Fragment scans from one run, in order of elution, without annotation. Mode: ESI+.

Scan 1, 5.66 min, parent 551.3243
WEAK, 0-10%: m/z 439.1787
MEDIUM, 10-30%: m/z 383.1405, 327.0803
STRONG, 30-100%: m/z 551.3247, 495.2732, 439.2030

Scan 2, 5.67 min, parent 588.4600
WEAK, 0-10%: m/z 121.0606, 571.4169, 313.2310, 57.0730
STRONG, 30-100%: m/z 588.4544, 347.1826

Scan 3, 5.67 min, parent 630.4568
WEAK, 0-10%: m/z 277.2224, 165.0948, 453.7450, 233.1831, 259.2104, 133.0862, 233.1964, 175.0928, 135.0851, 509.8180, 57.0716
STRONG, 30-100%: m/z 630.4573

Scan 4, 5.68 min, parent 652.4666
WEAK, 0-10%: m/z 57.0798, 165.0866, 145.0965
STRONG, 30-100%: m/z 652.4626

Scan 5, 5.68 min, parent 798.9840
MEDIUM, 10-30%: m/z 219.1829, 277.2227, 233.1835, 149.0145, 149.0261, 528.3201
STRONG, 30-100%: m/z 391.2787, 391.2981, 502.3121

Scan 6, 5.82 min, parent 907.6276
WEAK, 0-10%: m/z 627.5370, 342.3099, 889.5502, 344.3200
STRONG, 30-100%: m/z 630.5419, 629.5389, 628.5353, 890.5676

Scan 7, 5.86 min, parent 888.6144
WEAK, 0-10%: m/z 647.5101, 627.5193, 826.4735, 827.4581
MEDIUM, 10-30%: m/z 628.5413, 828.4754, 648.5095, 184.0742
STRONG, 30-100%: m/z 830.5662, 888.6044, 789.5202

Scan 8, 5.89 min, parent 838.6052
WEAK, 0-10%: m/z 697.5190, 652.5360
MEDIUM, 10-30%: m/z 780.5507
STRONG, 30-100%: m/z 653.5480

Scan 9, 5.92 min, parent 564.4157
WEAK, 0-10%: m/z 57.0729
STRONG, 30-100%: m/z 564.4181

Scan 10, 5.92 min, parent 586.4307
WEAK, 0-10%: m/z 277.2197, 409.7433, 121.0631, 57.0737, 209.1205, 465.7968, 233.1904, 165.0906, 87.0441
STRONG, 30-100%: m/z 586.4318

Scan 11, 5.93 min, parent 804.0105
MEDIUM, 10-30%: m/z 220.1830, 743.4610, 413.2543, 783.5900, 219.1752, 146.9872, 744.4812
STRONG, 30-100%: m/z 745.4761, 745.5540, 621.4932, 620.4744, 783.5684, 184.0723, 784.5831

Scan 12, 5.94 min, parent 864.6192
MEDIUM, 10-30%: m/z 184.0729
STRONG, 30-100%: m/z 806.5618, 864.6280

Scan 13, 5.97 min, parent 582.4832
WEAK, 0-10%: m/z 100.1134, 519.4729, 547.4949
MEDIUM, 10-30%: m/z 547.4603
STRONG, 30-100%: m/z 582.4901

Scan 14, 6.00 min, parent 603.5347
WEAK, 0-10%: m/z 245.2344
STRONG, 30-100%: m/z 603.5338

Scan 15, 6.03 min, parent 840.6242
WEAK, 0-10%: m/z 741.5314, 654.5530, 653.5485
MEDIUM, 10-30%: m/z 655.5560, 184.0735
STRONG, 30-100%: m/z 782.5670

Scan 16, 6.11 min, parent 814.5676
WEAK, 0-10%: m/z 283.2647
MEDIUM, 10-30%: m/z 184.0727, 673.5195
STRONG, 30-100%: m/z 814.5637, 806.5685, 629.5485

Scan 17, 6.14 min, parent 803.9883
WEAK, 0-10%: m/z 782.6144, 220.1793, 445.2002
MEDIUM, 10-30%: m/z 784.5573, 446.1980, 219.1701, 621.4902
STRONG, 30-100%: m/z 783.5663, 782.5674, 184.0715

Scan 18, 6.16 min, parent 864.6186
MEDIUM, 10-30%: m/z 864.6229, 184.0729
STRONG, 30-100%: m/z 806.5650

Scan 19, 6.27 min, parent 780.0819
WEAK, 0-10%: m/z 146.9800, 761.5625, 759.5306, 639.5215
MEDIUM, 10-30%: m/z 758.5497, 721.4484, 721.5170
STRONG, 30-100%: m/z 759.5720, 597.4860, 721.4756, 758.5787, 184.0728, 760.5780, 579.5321

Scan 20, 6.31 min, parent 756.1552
WEAK, 0-10%: m/z 185.0832, 89.0620, 133.0858
STRONG, 30-100%: m/z 184.0738

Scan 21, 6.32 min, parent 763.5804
WEAK, 0-10%: m/z 184.0729, 185.0777, 186.0762, 720.4525, 622.5076, 623.4865, 622.4885, 187.0857, 622.4637, 86.0987, 387.2936
MEDIUM, 10-30%: m/z 579.5286
STRONG, 30-100%: m/z 763.5826

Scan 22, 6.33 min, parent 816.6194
WEAK, 0-10%: m/z 808.5906
MEDIUM, 10-30%: m/z 816.6156, 184.0733
STRONG, 30-100%: m/z 758.5674

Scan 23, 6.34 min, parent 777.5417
WEAK, 0-10%: m/z 575.4952, 502.3282, 478.3231, 636.5194, 502.3104, 184.0755, 502.3450, 636.4888, 649.4352
STRONG, 30-100%: m/z 777.5499, 605.5494

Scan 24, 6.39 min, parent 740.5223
MEDIUM, 10-30%: m/z 313.2739
STRONG, 30-100%: m/z 599.5010, 740.5179

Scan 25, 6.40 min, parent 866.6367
MEDIUM, 10-30%: m/z 184.0733
STRONG, 30-100%: m/z 808.5816

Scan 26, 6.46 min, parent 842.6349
WEAK, 0-10%: m/z 783.4897, 659.5025
MEDIUM, 10-30%: m/z 184.0727
STRONG, 30-100%: m/z 784.5826

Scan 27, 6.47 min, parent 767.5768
WEAK, 0-10%: m/z 184.0716, 339.2892
MEDIUM, 10-30%: m/z 625.5254
STRONG, 30-100%: m/z 626.5209

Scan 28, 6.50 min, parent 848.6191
WEAK, 0-10%: m/z 788.4750, 749.5426
MEDIUM, 10-30%: m/z 184.0725
STRONG, 30-100%: m/z 790.5746, 848.6252

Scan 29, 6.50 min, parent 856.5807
WEAK, 0-10%: m/z 798.5834, 184.0743, 797.6125, 575.5150, 796.5146, 806.5744, 784.5836, 291.2141, 796.4629
MEDIUM, 10-30%: m/z 673.5137, 797.5030
STRONG, 30-100%: m/z 856.5712

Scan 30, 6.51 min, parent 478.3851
STRONG, 30-100%: m/z 478.3862, 88.1153

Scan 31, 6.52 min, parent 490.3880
WEAK, 0-10%: m/z 361.2122, 180.0458, 149.0250, 473.3305
STRONG, 30-100%: m/z 490.3849, 100.1128

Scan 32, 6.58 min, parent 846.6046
WEAK, 0-10%: m/z 367.1971, 184.0723, 743.4304
STRONG, 30-100%: m/z 786.4701

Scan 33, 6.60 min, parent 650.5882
WEAK, 0-10%: m/z 521.3749, 133.0940, 121.0616, 451.3677, 633.5045, 277.2179, 81.0731, 133.0819, 89.0592, 99.0465
MEDIUM, 10-30%: m/z 295.2596, 283.1713
STRONG, 30-100%: m/z 650.5892

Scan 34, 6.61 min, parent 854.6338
WEAK, 0-10%: m/z 767.5636
MEDIUM, 10-30%: m/z 184.0736
STRONG, 30-100%: m/z 796.5825, 854.6271

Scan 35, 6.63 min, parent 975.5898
WEAK, 0-10%: m/z 917.6094, 789.9789
MEDIUM, 10-30%: m/z 651.5360
STRONG, 30-100%: m/z 975.5860

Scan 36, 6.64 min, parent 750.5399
WEAK, 0-10%: m/z 364.2594, 386.2760
MEDIUM, 10-30%: m/z 387.2878
STRONG, 30-100%: m/z 750.5380, 609.5217

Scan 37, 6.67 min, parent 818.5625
MEDIUM, 10-30%: m/z 184.0733
STRONG, 30-100%: m/z 760.5819

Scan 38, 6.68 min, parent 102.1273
MEDIUM, 10-30%: m/z 60.0836, 60.0484
STRONG, 30-100%: m/z 102.1300

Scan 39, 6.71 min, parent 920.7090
WEAK, 0-10%: m/z 920.6411, 920.7644, 920.6147, 920.4827
STRONG, 30-100%: m/z 920.7216, 920.6908, 920.5586

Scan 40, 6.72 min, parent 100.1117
WEAK, 0-10%: m/z 53.0412
STRONG, 30-100%: m/z 55.0580, 83.0876, 100.1142

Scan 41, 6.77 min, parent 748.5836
WEAK, 0-10%: m/z 266.2847, 508.2794, 279.2699, 730.5043, 607.5383
MEDIUM, 10-30%: m/z 364.2623, 184.0734, 607.4973
STRONG, 30-100%: m/z 748.5791, 385.2744

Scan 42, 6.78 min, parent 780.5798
WEAK, 0-10%: m/z 575.5098, 625.5070, 611.5347
MEDIUM, 10-30%: m/z 597.4828, 721.4734, 608.5724
STRONG, 30-100%: m/z 639.5333, 184.0717

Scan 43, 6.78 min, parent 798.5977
WEAK, 0-10%: m/z 609.5718, 739.4632, 607.5677, 781.5792, 657.5149, 755.4722, 608.5672, 185.0696, 86.0975, 651.5461, 552.3405
MEDIUM, 10-30%: m/z 184.0739
STRONG, 30-100%: m/z 798.5912

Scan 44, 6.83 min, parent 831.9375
WEAK, 0-10%: m/z 788.5073
MEDIUM, 10-30%: m/z 810.6058, 744.5491, 179.9855, 368.2015, 367.1955
STRONG, 30-100%: m/z 651.5333, 788.4599, 184.0739, 773.5078

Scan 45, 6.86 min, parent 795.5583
MEDIUM, 10-30%: m/z 652.5378
STRONG, 30-100%: m/z 654.5444, 795.5618, 653.5402

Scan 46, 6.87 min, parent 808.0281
WEAK, 0-10%: m/z 788.6020, 749.5377, 86.0973, 124.9979
MEDIUM, 10-30%: m/z 786.5994, 625.5176, 787.6069, 185.0775
STRONG, 30-100%: m/z 184.0729

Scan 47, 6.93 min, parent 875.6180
WEAK, 0-10%: m/z 185.0785, 815.4948, 815.5300, 787.5725
MEDIUM, 10-30%: m/z 651.5134, 787.6009, 875.6133, 184.0729, 774.5399
STRONG, 30-100%: m/z 788.6055, 651.5412

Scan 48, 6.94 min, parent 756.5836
WEAK, 0-10%: m/z 327.2928
MEDIUM, 10-30%: m/z 184.0720, 615.5329
STRONG, 30-100%: m/z 756.5829

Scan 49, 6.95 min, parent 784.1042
WEAK, 0-10%: m/z 603.5256
MEDIUM, 10-30%: m/z 185.0743, 125.0000
STRONG, 30-100%: m/z 184.0730

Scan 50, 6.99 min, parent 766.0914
WEAK, 0-10%: m/z 164.0071, 625.5152
MEDIUM, 10-30%: m/z 378.2845, 723.4834, 388.2894, 387.2950, 379.2808, 651.5369
STRONG, 30-100%: m/z 603.5316, 580.5339

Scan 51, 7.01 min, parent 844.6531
MEDIUM, 10-30%: m/z 844.6505, 184.0730
STRONG, 30-100%: m/z 786.5980

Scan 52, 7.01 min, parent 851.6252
WEAK, 0-10%: m/z 792.4619, 652.5389, 184.0647, 764.5499
MEDIUM, 10-30%: m/z 792.5082, 815.5231, 627.5508
STRONG, 30-100%: m/z 851.6187, 627.5275

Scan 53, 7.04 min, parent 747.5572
WEAK, 0-10%: m/z 184.0723
MEDIUM, 10-30%: m/z 604.5386, 605.5406
STRONG, 30-100%: m/z 606.5410

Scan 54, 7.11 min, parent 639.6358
WEAK, 0-10%: m/z 622.4086, 622.3120, 510.2944
MEDIUM, 10-30%: m/z 552.5369, 264.2693
STRONG, 30-100%: m/z 639.6365, 88.1134, 534.5240

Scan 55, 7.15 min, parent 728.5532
WEAK, 0-10%: m/z 337.2732, 526.2983, 565.5016, 392.2851, 385.2726, 710.5778, 464.3097, 462.2991, 135.1197
MEDIUM, 10-30%: m/z 390.2725, 587.5461
STRONG, 30-100%: m/z 728.5523, 339.2907

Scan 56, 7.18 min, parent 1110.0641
WEAK, 0-10%: m/z 834.5881, 557.5400
STRONG, 30-100%: m/z 1110.0679, 558.5489

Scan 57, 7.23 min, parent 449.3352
STRONG, 30-100%: m/z 449.3322, 59.0640

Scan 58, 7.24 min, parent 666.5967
WEAK, 0-10%: m/z 537.3239, 511.1947, 551.5043
MEDIUM, 10-30%: m/z 567.2676, 606.3084, 606.3320, 550.2529, 215.1435, 278.2241, 88.1149
STRONG, 30-100%: m/z 624.3314, 568.2620, 649.4453, 666.6064

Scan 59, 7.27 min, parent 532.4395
WEAK, 0-10%: m/z 277.2103, 165.0864, 115.0244, 233.1851
MEDIUM, 10-30%: m/z 143.0155, 532.4423, 403.2379
STRONG, 30-100%: m/z 515.4106, 515.3587, 329.2155

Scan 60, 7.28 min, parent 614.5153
WEAK, 0-10%: m/z 295.0329
MEDIUM, 10-30%: m/z 100.1231, 549.3305, 532.3187
STRONG, 30-100%: m/z 614.5063, 563.3356, 100.1131, 281.0101

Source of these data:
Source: Rattus norvegicus
Strain: low capacity runner (LCR)
Treatment: rest (no exercise)
Method: positive mode
Material: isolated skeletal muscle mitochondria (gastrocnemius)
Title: Metabolomics Workbench ST000671 - GNPS - LCR/HCR rat mitochondrial study
Tags: Metabolomics Workbench, ST000671, MS analysis
Accession: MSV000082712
